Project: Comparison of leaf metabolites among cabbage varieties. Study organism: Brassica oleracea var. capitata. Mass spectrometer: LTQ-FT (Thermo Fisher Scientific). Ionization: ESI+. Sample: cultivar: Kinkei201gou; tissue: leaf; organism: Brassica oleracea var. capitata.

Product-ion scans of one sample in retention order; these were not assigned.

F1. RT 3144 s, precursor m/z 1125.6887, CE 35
1107.691 25.5
1106.613 18.4
1097.838 3.6
1096.771 2.9
1067.646 100.0
1066.654 88.6
1039.790 3.9
1038.661 2.1
996.679 6.6
995.688 6.2
899.607 2.0

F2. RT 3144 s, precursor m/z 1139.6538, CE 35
1121.638 37.1
1120.955 2.5
1111.606 2.7
1081.594 100.0
1053.481 3.1
1010.569 3.3

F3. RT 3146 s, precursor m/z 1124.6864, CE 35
1106.636 25.9
1105.623 18.6
1096.642 4.2
1095.575 3.6
1066.632 100.0
1065.641 79.1
1038.734 3.0
1037.691 2.6
995.604 7.4
994.601 5.8
863.469 2.4

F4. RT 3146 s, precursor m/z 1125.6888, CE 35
1107.683 15.3
1106.659 29.2
1097.722 2.5
1096.674 3.9
1067.663 62.1
1066.688 100.0
1066.077 23.0
1039.604 2.8
1038.573 3.7
996.737 3.2
995.719 8.7
864.581 2.2

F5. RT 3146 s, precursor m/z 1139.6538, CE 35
1121.594 38.3
1111.566 3.2
1081.546 100.0
1053.596 2.9
1010.528 4.7

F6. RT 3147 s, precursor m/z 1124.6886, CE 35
1106.687 24.5
1105.673 11.3
1096.801 3.3
1066.693 100.0
1065.796 64.2
1038.693 4.1
995.672 6.1
994.575 4.9
899.529 2.3

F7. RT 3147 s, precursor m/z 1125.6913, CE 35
1107.658 26.1
1106.650 31.7
1097.674 4.7
1096.599 4.5
1067.641 100.0
1066.747 97.9
1066.146 32.7
1062.620 2.3
1039.641 5.1
1038.652 3.9
996.628 5.4
995.694 8.5
994.890 3.1
899.574 2.5
865.503 3.0
864.505 2.2

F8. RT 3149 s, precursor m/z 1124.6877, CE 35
1106.679 24.8
1105.708 16.9
1096.732 3.5
1095.732 2.5
1066.665 100.0
1065.693 80.6
1038.711 3.6
1037.698 4.2
995.591 6.6
994.570 6.1
898.474 2.1
864.563 2.3
863.559 2.8

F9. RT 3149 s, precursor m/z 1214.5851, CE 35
1108.231 23.3
904.465 100.0
878.480 90.9

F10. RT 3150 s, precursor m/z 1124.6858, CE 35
1106.639 26.0
1105.652 15.2
1096.733 3.0
1095.746 2.6
1066.647 100.0
1065.690 70.6
1038.676 4.0
1037.674 3.0
995.620 7.7
994.630 5.2
863.504 2.1

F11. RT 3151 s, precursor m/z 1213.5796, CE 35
829.866 100.0
672.574 61.2

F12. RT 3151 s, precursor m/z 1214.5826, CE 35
1104.508 100.0
1103.454 65.0
641.116 42.9

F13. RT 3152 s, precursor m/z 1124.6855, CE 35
1106.683 22.2
1105.672 21.0
1096.712 3.4
1095.713 3.7
1066.642 93.7
1065.709 100.0
1038.689 3.6
1037.651 3.2
995.707 5.9
994.627 7.8
864.499 2.4

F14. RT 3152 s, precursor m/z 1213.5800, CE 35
935.658 100.0

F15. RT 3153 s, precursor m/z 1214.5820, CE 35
1186.922 100.0
1154.069 20.5
1026.768 17.1

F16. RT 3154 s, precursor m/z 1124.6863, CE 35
1106.635 26.3
1105.653 18.7
1096.721 3.7
1095.587 3.6
1066.613 100.0
1065.629 73.7
1038.720 3.6
1037.596 2.5
995.613 6.8
994.547 6.1

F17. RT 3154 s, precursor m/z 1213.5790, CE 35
1166.984 100.0
492.439 51.9

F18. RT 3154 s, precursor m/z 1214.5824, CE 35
1051.724 70.7
1013.865 39.3
437.508 100.0

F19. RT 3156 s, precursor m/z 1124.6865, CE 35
1106.664 27.0
1105.654 24.7
1096.701 3.0
1095.635 3.2
1066.652 99.8
1065.659 100.0
1062.658 2.2
1038.703 3.8
1037.673 3.0
995.617 7.4
994.544 8.1
898.667 2.3
863.568 2.4

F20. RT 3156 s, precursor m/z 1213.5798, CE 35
802.474 77.4
564.143 100.0

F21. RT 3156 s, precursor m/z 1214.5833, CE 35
1070.788 26.2
972.608 100.0
870.579 45.5

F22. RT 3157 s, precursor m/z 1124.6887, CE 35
1106.695 24.2
1105.611 18.9
1096.609 3.0
1095.582 3.1
1066.632 100.0
1065.642 84.5
1038.641 3.7
1037.630 2.5
995.672 7.0
994.581 6.3
898.572 2.1
863.377 2.1

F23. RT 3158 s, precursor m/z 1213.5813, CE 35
1176.770 25.2
1101.724 100.0
1038.810 79.7
1011.119 25.2

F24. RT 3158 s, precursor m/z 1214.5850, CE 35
1176.411 62.0
1145.946 100.0
778.494 47.5

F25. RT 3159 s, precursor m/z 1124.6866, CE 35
1106.678 25.6
1105.701 17.6
1096.628 3.4
1095.699 3.5
1066.639 100.0
1065.681 77.9
1038.686 3.8
1037.660 2.6
995.686 6.9
994.552 5.7
863.498 2.2

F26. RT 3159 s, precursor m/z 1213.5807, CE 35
1029.083 31.2
1015.559 24.8
935.621 29.7
885.563 35.0
857.647 100.0
725.393 21.9

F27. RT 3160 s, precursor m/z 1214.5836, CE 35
614.362 100.0

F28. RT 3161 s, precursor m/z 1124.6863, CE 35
1106.647 26.5
1105.664 16.1
1096.672 3.5
1095.614 2.6
1067.470 2.1
1066.618 100.0
1065.641 72.0
1038.746 4.0
1037.625 2.3
995.680 6.2
994.718 5.4
864.478 2.0

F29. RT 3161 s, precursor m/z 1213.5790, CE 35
1166.288 50.9
1138.030 45.2
1001.619 100.0
786.645 90.4
778.559 58.7
691.266 67.0

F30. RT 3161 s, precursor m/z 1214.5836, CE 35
1045.734 59.8
882.480 37.5
836.261 100.0
830.682 57.5
665.528 17.7
370.220 50.4

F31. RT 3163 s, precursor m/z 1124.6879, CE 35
1106.618 25.9
1105.650 18.0
1096.665 3.1
1095.717 3.1
1066.656 100.0
1065.687 80.6
1038.791 2.9
1037.742 2.7
995.626 6.6
994.612 5.1

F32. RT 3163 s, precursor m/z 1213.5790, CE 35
1125.968 56.3
933.243 56.4
877.774 100.0

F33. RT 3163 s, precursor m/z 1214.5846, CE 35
1196.971 57.0
1186.431 22.8
1168.533 31.8
1045.878 100.0
605.376 22.5

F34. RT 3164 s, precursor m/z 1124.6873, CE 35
1106.634 23.9
1105.634 10.1
1096.641 3.6
1066.646 100.0
1065.637 45.7
1038.546 3.4
995.610 6.1
994.547 3.3
864.478 2.0

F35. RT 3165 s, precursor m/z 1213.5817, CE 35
1195.546 67.1
1165.904 100.0

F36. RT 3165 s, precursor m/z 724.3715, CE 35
706.622 30.2
705.592 92.5
667.624 7.3
643.740 6.5
638.438 8.3
628.693 9.8
625.482 14.7
623.703 13.8
612.666 14.5
611.235 95.7
583.889 7.1
571.565 9.4
559.233 9.1
540.154 7.4
527.578 9.8
524.528 25.0
523.331 13.7
515.591 18.8
514.600 18.2
513.286 19.3
497.444 17.4
496.598 14.7
485.168 14.5
468.476 13.9
467.333 100.0
463.418 22.9
432.755 7.3
393.466 8.0
367.178 11.4
363.259 8.2
361.106 16.5
335.300 8.7
318.240 11.1
317.130 91.4
275.174 12.1
233.994 9.1

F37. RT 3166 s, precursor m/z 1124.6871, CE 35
1106.612 23.2
1105.666 12.4
1096.670 3.0
1095.743 2.5
1066.615 100.0
1065.641 56.3
1038.686 3.3
995.575 7.0
994.572 5.0

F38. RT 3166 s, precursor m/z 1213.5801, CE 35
1100.712 100.0
1060.538 46.8

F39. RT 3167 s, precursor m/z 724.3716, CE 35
706.475 55.8
705.500 100.0
692.340 6.8
665.450 8.3
639.473 16.7
614.420 7.2
612.532 17.8
611.321 93.7
609.489 4.4
604.412 4.8
601.331 6.6
583.193 8.4
581.244 15.0
541.320 36.3
528.376 16.6
525.312 15.1
524.286 10.8
515.347 18.6
514.341 47.5
513.361 26.8
474.460 44.1
468.338 9.3
467.273 52.4
463.276 17.0
453.315 6.0
442.479 5.8
419.179 6.5
406.453 7.7
369.008 8.7
368.356 8.5
367.348 11.5
366.367 25.5
327.177 4.8
318.205 8.0
317.311 57.5
228.236 6.8

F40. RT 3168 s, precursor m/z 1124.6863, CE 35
1106.657 26.2
1105.639 15.2
1096.746 3.3
1095.617 2.7
1066.637 100.0
1065.681 72.7
1038.675 3.4
1037.593 2.3
995.683 6.8
994.536 5.2
863.488 2.2
